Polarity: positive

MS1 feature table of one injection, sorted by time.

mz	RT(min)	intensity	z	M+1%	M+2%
163.996	13.62	1.0e1	-	-	-
186.982	13.63	3.7e1	-	-	-
840.510	13.63	2.5e1	-	-	-
893.416	13.63	1.3e1	-	-	-
117.962	13.64	1.4e1	-	-	-
856.523	13.64	1.4e1	-	-	-
178.996	13.64	1.2e1	-	-	-
141.963	13.65	3.2e1	-	-	-
541.198	13.66	1.5e1	-	-	-
895.428	13.66	2.8e1	-	-	-
539.187	13.66	1.7e1	-	-	-
313.910	13.66	1.6e1	-	-	-
302.984	13.66	1.3e1	-	-	-
114.016	13.66	1.0e1	-	-	-
834.624	13.66	1.0e1	-	-	-
223.998	13.67	2.6e1	-	-	-
137.966	13.67	1.1e1	-	-	-
113.970	13.69	2.3e1	-	-	-
509.289	13.69	1.4e1	-	-	-
857.519	13.69	9.7e0	-	-	-
841.505	13.70	9.1e0	-	-	-
465.263	13.71	4.3e1	-	-	-
178.998	13.72	9.2e0	-	-	-
886.551	13.72	1.2e1	-	-	-
241.888	13.73	2.4e1	-	-	-
885.572	13.73	1.5e1	-	-	-
896.444	13.73	1.4e1	-	-	-
841.522	13.73	1.1e1	-	-	-
270.098	13.74	1.9e1	-	-	-
466.259	13.74	1.4e1	-	-	-
790.586	13.74	1.1e1	-	-	-
182.970	13.75	4.0e1	-	-	-
245.886	13.75	1.6e1	-	-	-
270.102	13.75	1.1e1	-	-	-
140.999	13.76	4.0e1	-	-	-
856.556	13.76	1.1e1	-	-	-
337.283	13.77	1.7e1	-	-	-
245.886	13.77	1.6e1	-	-	-
839.511	13.77	4.1e1	-	-	-
895.436	13.77	2.8e1	-	-	-
241.892	13.77	2.4e1	-	-	-
158.964	13.77	1.9e1	-	-	-
539.203	13.77	1.6e1	-	-	-
443.347	13.77	1.2e1	-	-	-
417.245	13.78	1.2e1	-	-	-
114.019	13.78	1.1e1	-	-	-
115.968	13.79	3.3e1	-	-	-
125.969	13.80	9.3e0	-	-	-
143.966	13.81	4.6e1	-	-	-
165.996	13.81	2.5e1	-	-	-
158.969	13.81	2.0e1	-	-	-
885.546	13.81	1.5e1	-	-	-
138.984	13.83	1.6e1	-	-	-
447.260	13.83	1.6e1	-	-	-
153.962	13.83	9.2e0	-	-	-
101.072	13.85	2.0e1	-	-	-
284.916	13.85	2.0e1	-	-	-
839.499	13.86	4.1e1	-	-	-
790.591	13.86	1.4e1	-	-	-
256.919	13.87	1.5e1	-	-	-
896.429	13.87	1.4e1	-	-	-
117.964	13.87	1.1e1	-	-	-
702.540	13.88	1.5e1	-	-	-
429.334	13.88	1.3e1	-	-	-
141.962	13.89	3.2e1	-	-	-
158.966	13.89	2.2e1	-	-	-
101.013	13.89	9.1e0	-	-	-
154.971	13.90	2.0e1	-	-	-
100.013	13.92	1.8e1	-	-	-
897.425	13.92	1.7e1	-	-	-
746.583	13.92	1.1e1	-	-	-
856.519	13.92	1.1e1	-	-	-
140.957	13.94	1.1e1	-	-	-
112.967	13.94	1.0e1	-	-	-
186.984	13.94	3.4e1	-	-	-
144.990	13.94	1.7e1	-	-	-
604.585	13.97	9.1e0	-	-	-
245.887	13.98	1.6e1	-	-	-
117.964	13.98	1.1e1	-	-	-
243.890	13.99	3.5e1	-	-	-
142.990	13.99	1.9e1	-	-	-
182.969	14.00	4.1e1	-	-	-
141.962	14.00	2.8e1	-	-	-
284.923	14.00	2.4e1	-	-	-
417.247	14.00	1.8e1	-	-	-
178.995	14.00	1.0e1	-	-	-
112.519	14.01	3.5e1	-	-	-
113.965	14.01	1.7e1	-	-	-
144.986	14.02	1.5e1	-	-	-
186.981	14.03	4.3e1	-	-	-
897.412	14.03	1.2e1	-	-	-
114.015	14.03	1.2e1	-	-	-
165.992	14.05	1.9e1	-	-	-
115.969	14.06	3.0e1	-	-	-
145.956	14.06	2.3e1	-	-	-
101.012	14.06	1.4e1	-	-	-
156.992	14.06	1.1e1	-	-	-
182.968	14.09	3.4e1	-	-	-
746.564	14.09	1.6e1	-	-	-
284.913	14.10	1.7e1	-	-	-
592.587	14.10	9.5e0	-	-	-
117.961	14.11	1.3e1	-	-	-
895.427	14.12	1.8e1	-	-	-
142.997	14.12	1.8e1	-	-	-
526.431	14.12	1.0e1	-	-	-
839.505	14.13	3.4e1	-	-	-
101.076	14.13	2.3e1	-	-	-
897.433	14.13	1.4e1	-	-	-
113.970	14.14	1.9e1	-	-	-
885.569	14.15	1.8e1	-	-	-
337.154	14.15	1.1e1	-	-	-
101.013	14.15	9.1e0	-	-	-
100.013	14.16	2.0e1	-	-	-
658.507	14.16	1.3e1	-	-	-
778.538	14.16	1.2e1	-	-	-
570.457	14.16	1.1e1	-	-	-
165.995	14.17	1.6e1	-	-	-
564.540	14.17	1.0e1	-	-	-
335.165	14.19	2.5e1	-	-	-
452.403	14.19	1.0e1	-	-	-
408.366	14.19	9.1e0	-	-	-
245.884	14.20	2.1e1	-	-	-
146.982	14.20	1.0e1	-	-	-
886.571	14.21	1.5e1	-	-	-
111.984	14.21	1.0e1	-	-	-
143.001	14.22	1.7e1	-	-	-
592.590	14.22	1.3e1	-	-	-
616.589	14.22	1.2e1	-	-	-
549.427	14.23	1.5e1	-	-	-
256.920	14.23	1.2e1	-	-	-
497.320	14.24	1.8e1	-	-	-
271.093	14.24	1.8e1	-	-	-
113.967	14.24	1.7e1	-	-	-
478.446	14.25	1.0e1	-	-	-
223.992	14.26	3.4e1	-	-	-
448.253	14.26	2.6e1	-	-	-
733.460	14.26	2.3e1	-	-	-
384.194	14.26	1.9e1	-	-	-
487.380	14.26	1.1e1	-	-	-
112.519	14.27	3.7e1	-	-	-
549.418	14.27	2.3e1	-	-	-
617.423	14.27	1.4e1	-	-	-
286.912	14.27	1.4e1	-	-	-
840.506	14.27	1.3e1	-	-	-
778.537	14.27	1.3e1	-	-	-
270.603	14.27	1.0e1	-	-	-
140.960	14.28	1.4e1	-	-	-
263.238	14.28	1.1e1	-	-	-
839.517	14.29	2.5e1	-	-	-
634.419	14.29	1.1e1	-	-	-
270.098	14.30	2.8e1	-	-	-
245.888	14.30	2.2e1	-	-	-
466.433	14.30	1.6e1	-	-	-
588.541	14.30	1.0e1	-	-	-
263.244	14.32	1.9e1	-	-	-
355.286	14.32	1.0e1	-	-	-
578.565	14.32	9.5e0	-	-	-
186.984	14.32	3.3e1	-	-	-
145.960	14.32	2.7e1	-	-	-
142.995	14.32	2.2e1	-	-	-
101.072	14.32	2.2e1	-	-	-
290.615	14.33	1.3e1	-	-	-
137.968	14.33	1.3e1	-	-	-
639.153	14.33	1.1e1	-	-	-
424.370	14.34	1.3e1	-	-	-
448.265	14.35	3.5e1	1	20	-
505.268	14.37	3.2e1	-	-	-
154.971	14.37	1.0e1	-	-	-
466.271	14.38	3.6e1	-	-	-
541.194	14.38	2.2e1	-	-	-
271.101	14.38	1.8e1	-	-	-
101.013	14.38	1.2e1	-	-	-
243.890	14.38	4.9e1	-	-	-
115.968	14.38	3.1e1	-	-	-
885.560	14.38	2.6e1	-	-	-
270.596	14.38	1.5e1	-	-	-
443.337	14.39	1.5e1	-	-	-
466.276	14.41	4.3e1	-	-	-
165.989	14.41	1.8e1	-	-	-
138.980	14.41	1.5e1	-	-	-
101.509	14.42	1.3e1	-	-	-
156.992	14.42	1.1e1	-	-	-
141.991	14.43	2.6e1	-	-	-
101.010	14.43	1.1e1	-	-	-
146.983	14.43	1.0e1	-	-	-
839.501	14.43	2.5e1	-	-	-
113.966	14.43	1.7e1	-	-	-
562.531	14.43	1.2e1	-	-	-
149.025	14.43	9.9e0	-	-	-
182.970	14.45	4.7e1	-	-	-
256.920	14.45	1.1e1	-	-	-
313.914	14.45	1.1e1	-	-	-
606.596	14.45	1.0e1	-	-	-
270.102	14.46	3.8e1	-	-	-
284.916	14.46	2.5e1	-	-	-
286.910	14.46	1.8e1	-	-	-
504.441	14.46	1.0e1	-	-	-
158.965	14.47	1.5e1	-	-	-
408.367	14.48	1.2e1	-	-	-
270.598	14.48	1.1e1	-	-	-
548.520	14.48	1.1e1	-	-	-
186.982	14.49	3.6e1	-	-	-
145.956	14.49	2.3e1	-	-	-
884.548	14.49	1.5e1	-	-	-
506.268	14.49	1.3e1	-	-	-
182.198	14.49	9.1e0	-	-	-
117.967	14.49	1.3e1	-	-	-
285.914	14.49	1.0e1	-	-	-
897.416	14.49	1.0e1	-	-	-
466.273	14.50	3.7e1	-	-	-
142.996	14.50	2.0e1	-	-	-
290.615	14.50	1.5e1	-	-	-
100.960	14.50	9.8e0	-	-	-
165.996	14.51	2.4e1	-	-	-
367.196	14.51	1.9e1	-	-	-
520.498	14.51	1.4e1	-	-	-
778.546	14.51	1.4e1	-	-	-
536.183	14.51	1.0e1	-	-	-
506.483	14.51	1.0e1	-	-	-
101.014	14.52	9.1e0	-	-	-
522.506	14.52	9.1e0	-	-	-
539.200	14.53	4.4e1	-	-	-
145.963	14.53	2.2e1	-	-	-
141.962	14.53	2.2e1	-	-	-
715.201	14.53	9.1e0	-	-	-
560.522	14.54	1.1e1	-	-	-
141.001	14.54	3.9e1	-	-	-
576.550	14.55	1.4e1	-	-	-
570.460	14.55	1.3e1	-	-	-
494.479	14.55	1.2e1	-	-	-
534.506	14.55	1.2e1	-	-	-
101.070	14.56	1.9e1	-	-	-
566.568	14.56	1.7e1	-	-	-
270.604	14.56	1.3e1	-	-	-
269.101	14.56	1.1e1	-	-	-
508.489	14.56	9.1e0	-	-	-
687.115	14.56	9.1e0	-	-	-
594.600	14.57	1.4e1	-	-	-
510.503	14.57	1.2e1	-	-	-
244.893	14.57	1.2e1	-	-	-
506.469	14.57	1.1e1	-	-	-
223.998	14.59	3.4e1	-	-	-
138.980	14.59	1.1e1	-	-	-
526.542	14.59	1.1e1	-	-	-
592.586	14.60	1.6e1	-	-	-
142.993	14.60	1.5e1	-	-	-
648.658	14.60	1.3e1	-	-	-
448.262	14.60	3.3e1	-	-	-
290.612	14.60	1.9e1	-	-	-
580.573	14.60	1.3e1	-	-	-
101.511	14.60	1.3e1	-	-	-
282.916	14.60	1.2e1	-	-	-
313.904	14.60	1.2e1	-	-	-
271.098	14.61	1.9e1	-	-	-
537.217	14.61	1.4e1	-	-	-
574.540	14.61	1.2e1	-	-	-
578.197	14.61	1.2e1	-	-	-
620.614	14.62	1.4e1	-	-	-
507.266	14.62	1.2e1	-	-	-
526.433	14.62	1.1e1	-	-	-
448.254	14.63	4.6e1	1	40	-
466.273	14.63	4.1e1	-	-	-
483.281	14.63	1.7e1	-	-	-
492.465	14.63	1.5e1	-	-	-
505.260	14.64	4.8e1	-	-	-
141.001	14.64	4.4e1	-	-	-
117.963	14.64	1.4e1	-	-	-
113.966	14.64	1.4e1	-	-	-
182.192	14.64	1.4e1	-	-	-
560.514	14.64	1.2e1	-	-	-
467.266	14.64	1.1e1	-	-	-
594.589	14.64	1.1e1	-	-	-
270.105	14.65	4.3e1	-	-	-
256.267	14.65	3.3e1	-	-	-
510.493	14.65	2.3e1	-	-	-
886.563	14.65	2.1e1	-	-	-
550.536	14.65	1.9e1	-	-	-
257.274	14.65	1.4e1	-	-	-
552.548	14.65	1.2e1	-	-	-
495.477	14.65	1.1e1	-	-	-
165.996	14.65	1.8e1	-	-	-
534.516	14.66	1.8e1	-	-	-
313.280	14.67	3.5e1	1	29	-
541.195	14.67	3.5e1	1	37	-
165.992	14.67	2.0e1	-	-	-
138.978	14.67	1.2e1	-	-	-
518.475	14.67	1.2e1	-	-	-
223.991	14.68	2.4e1	-	-	-
636.653	14.68	1.1e1	-	-	-
312.273	14.69	1.4e1	-	-	-
610.626	14.69	1.2e1	-	-	-
582.588	14.70	1.6e1	-	-	-
552.559	14.70	1.4e1	-	-	-
494.475	14.70	1.2e1	-	-	-
778.528	14.70	9.3e0	-	-	-
560.528	14.70	9.1e0	-	-	-
496.497	14.71	2.1e1	-	-	-
482.480	14.71	1.8e1	-	-	-
137.970	14.71	1.4e1	-	-	-
538.537	14.71	1.1e1	-	-	-
454.456	14.71	1.1e1	-	-	-
687.145	14.71	1.0e1	-	-	-
182.968	14.71	4.1e1	-	-	-
580.584	14.71	1.9e1	-	-	-
483.276	14.72	2.0e1	-	-	-
522.505	14.72	1.5e1	-	-	-
270.100	14.73	4.5e1	-	-	-
142.992	14.73	2.1e1	-	-	-
578.577	14.73	1.7e1	-	-	-
290.616	14.73	1.6e1	-	-	-
302.988	14.73	1.4e1	-	-	-
885.567	14.74	3.9e1	-	-	-
112.521	14.74	3.1e1	-	-	-
520.486	14.74	2.3e1	-	-	-
578.192	14.74	1.2e1	-	-	-
494.818	14.74	1.0e1	-	-	-
223.994	14.75	3.8e1	-	-	-
241.893	14.75	2.5e1	-	-	-
145.956	14.75	2.5e1	-	-	-
566.569	14.75	2.3e1	-	-	-
537.196	14.75	2.0e1	-	-	-
156.996	14.75	1.3e1	-	-	-
507.270	14.75	1.3e1	-	-	-
453.792	14.76	1.3e1	-	-	-
312.266	14.76	1.6e1	-	-	-
498.505	14.76	1.3e1	-	-	-
433.241	14.76	1.2e1	-	-	-
632.623	14.76	1.1e1	-	-	-
685.148	14.76	1.0e1	-	-	-
291.620	14.76	9.1e0	-	-	-
541.191	14.77	4.3e1	-	-	-
508.486	14.77	1.8e1	-	-	-
602.574	14.77	1.6e1	-	-	-
504.456	14.77	1.5e1	-	-	-
138.981	14.77	1.4e1	-	-	-
478.443	14.77	1.2e1	-	-	-
646.636	14.77	1.2e1	-	-	-
596.618	14.77	1.0e1	-	-	-
885.556	14.78	3.8e1	-	-	-
483.284	14.78	2.3e1	-	-	-
507.277	14.78	1.4e1	-	-	-
538.541	14.79	1.9e1	-	-	-
271.100	14.80	2.4e1	-	-	-
141.959	14.80	2.1e1	-	-	-
620.624	14.81	1.6e1	-	-	-
338.343	14.81	1.4e1	-	-	-
290.609	14.82	1.5e1	-	-	-
560.522	14.82	1.4e1	-	-	-
140.965	14.82	1.2e1	-	-	-
512.532	14.82	1.1e1	-	-	-
580.206	14.82	1.0e1	-	-	-
634.628	14.82	1.9e1	-	-	-
270.599	14.82	1.4e1	-	-	-
507.475	14.82	1.3e1	-	-	-
537.202	14.83	1.9e1	-	-	-
158.966	14.83	1.7e1	-	-	-
641.122	14.83	1.1e1	-	-	-
313.274	14.84	4.6e1	-	-	-
101.011	14.84	1.5e1	-	-	-
606.594	14.84	1.4e1	-	-	-
338.347	14.84	1.4e1	-	-	-
498.518	14.84	1.4e1	-	-	-
244.897	14.84	1.3e1	-	-	-
541.200	14.85	3.8e1	-	-	-
564.548	14.85	2.5e1	-	-	-
484.487	14.85	1.6e1	-	-	-
185.988	14.85	1.0e1	-	-	-
885.567	14.86	4.3e1	-	-	-
608.613	14.86	1.9e1	-	-	-
540.192	14.86	1.8e1	-	-	-
223.996	14.87	3.5e1	-	-	-
141.964	14.87	2.8e1	-	-	-
286.911	14.87	2.2e1	-	-	-
448.259	14.87	4.4e1	-	-	-
551.537	14.87	1.3e1	-	-	-
128.956	14.87	1.0e1	-	-	-
282.288	14.88	3.2e1	-	-	-
594.607	14.88	2.6e1	-	-	-
443.331	14.88	1.5e1	-	-	-
632.604	14.88	1.3e1	-	-	-
504.468	14.88	1.2e1	-	-	-
886.562	14.89	2.6e1	-	-	-
506.472	14.89	2.0e1	-	-	-
544.485	14.90	1.2e1	-	-	-
186.983	14.91	4.3e1	-	-	-
536.524	14.91	2.5e1	1	56	-
532.492	14.91	2.3e1	-	-	-
608.622	14.91	2.2e1	-	-	-
660.651	14.91	1.7e1	-	-	-
140.958	14.91	1.5e1	-	-	-
568.588	14.91	1.5e1	-	-	-
528.427	14.91	1.1e1	-	-	-
357.270	14.91	1.0e1	-	-	-
284.915	14.92	4.3e1	-	-	-
117.963	14.92	2.3e1	-	-	-
522.512	14.92	2.3e1	-	-	-
290.614	14.92	1.2e1	-	-	-
534.510	14.92	2.1e1	-	-	-
580.591	14.92	2.1e1	-	-	-
582.591	14.92	1.6e1	-	-	-
